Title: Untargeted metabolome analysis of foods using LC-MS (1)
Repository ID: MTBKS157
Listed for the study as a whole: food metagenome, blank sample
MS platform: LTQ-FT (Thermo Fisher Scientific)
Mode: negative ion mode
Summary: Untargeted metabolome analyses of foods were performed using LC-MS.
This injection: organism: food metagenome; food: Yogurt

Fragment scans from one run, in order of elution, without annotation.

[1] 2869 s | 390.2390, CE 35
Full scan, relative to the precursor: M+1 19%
**Abundant (over 50%)** 130.0497; 259.1505
**Less abundant (10 to 50%)** 167.0230; 260.1479; 346.2944; 347.3694
**Low abundance (up to 10%)** 130.9627; 164.0620; 168.0877; 243.2387; 254.2124; 329.3848; 330.3392

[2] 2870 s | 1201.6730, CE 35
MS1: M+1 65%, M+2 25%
**Abundant (over 50%)** 1171.6436
**Less abundant (10 to 50%)** 1183.6205
**Low abundance (up to 10%)** 573.4461; 711.4725; 741.5166; 799.6298; 910.6888; 951.5852; 967.6207; 979.5708

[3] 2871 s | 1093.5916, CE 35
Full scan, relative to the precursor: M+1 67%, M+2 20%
**Abundant (over 50%)** 1063.6371; 1064.7026
**Less abundant (10 to 50%)** 793.4705; 794.5246; 817.6074; 1006.6205; 1007.7285; 1075.5492; 1076.6313
**Low abundance (up to 10%)** 502.4061; 517.3696; 755.6270; 1031.6687; 1032.6526

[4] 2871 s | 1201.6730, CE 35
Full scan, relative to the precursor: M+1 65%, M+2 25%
**Abundant (over 50%)** 1171.6815
**Less abundant (10 to 50%)** 1172.6689; 1183.6647
**Low abundance (up to 10%)** 555.4246; 573.3879; 711.5463; 741.4518; 799.4912; 921.6644; 951.8000; 967.5984; 1184.7539

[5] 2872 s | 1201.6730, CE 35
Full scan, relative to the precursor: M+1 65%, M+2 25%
**Abundant (over 50%)** 1172.6724
**Less abundant (10 to 50%)** 1173.7837; 1184.6315
**Low abundance (up to 10%)** 573.5060; 574.5311; 712.5457; 741.3010; 742.5207; 800.4828; 922.6151; 952.6678; 968.5789; 980.7146; 1185.6863

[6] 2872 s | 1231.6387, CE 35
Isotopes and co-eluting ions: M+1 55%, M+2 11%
**Abundant (over 50%)** 1137.5713; 1167.6079; 1201.7029
**Less abundant (10 to 50%)** 1213.6886
**Low abundance (up to 10%)** 498.4897; 711.5345; 808.8176; 887.2041; 1070.6172; 1149.5875; 1186.4656; 1191.9304; 1212.0037; 1216.3125

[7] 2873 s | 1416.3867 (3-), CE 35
**Abundant (over 50%)** 1391.9188; 1401.8392
**Less abundant (10 to 50%)** 1371.2180; 1377.2031; 1381.2760; 1385.8940; 1387.2399; 1395.8948
**Low abundance (up to 10%)** 1356.6279; 1362.5358; 1372.6423; 1400.5719; 1650.4369; 1813.2125

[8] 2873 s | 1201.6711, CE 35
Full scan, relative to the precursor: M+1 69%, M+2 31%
**Abundant (over 50%)** 1171.6758; 1172.6558
**Less abundant (10 to 50%)** 573.4321; 1183.6749; 1184.7109
**Low abundance (up to 10%)** 574.5585; 711.4908; 712.6095; 741.4436; 799.4902; 800.4733; 951.4944; 967.8242; 968.6835

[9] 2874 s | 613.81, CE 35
**Abundant (over 50%)** 547.3967; 569.0740

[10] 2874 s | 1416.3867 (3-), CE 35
**Abundant (over 50%)** 1391.4338; 1401.4796
**Less abundant (10 to 50%)** 1356.2393; 1362.1243; 1370.8473; 1376.8306; 1380.8118; 1385.4941; 1386.7554; 1395.4714
**Low abundance (up to 10%)** 1375.0608; 1389.5371; 1400.2079; 1649.9237

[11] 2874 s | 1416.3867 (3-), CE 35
**Abundant (over 50%)** 1391.6796; 1401.6404
**Less abundant (10 to 50%)** 1371.1169; 1377.0459; 1381.0463; 1385.6957; 1387.0995; 1395.7124
**Low abundance (up to 10%)** 1095.3352; 1356.3319; 1362.5616; 1372.4758; 1650.0303; 1812.7821

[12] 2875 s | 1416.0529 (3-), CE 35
**Abundant (over 50%)** 1391.8777; 1401.8212
**Less abundant (10 to 50%)** 1356.5342; 1371.1433; 1377.2485; 1381.3058; 1385.9058; 1387.2363; 1395.8499
**Low abundance (up to 10%)** 1095.3560; 1362.6365; 1400.9312; 1650.5248; 1812.6805
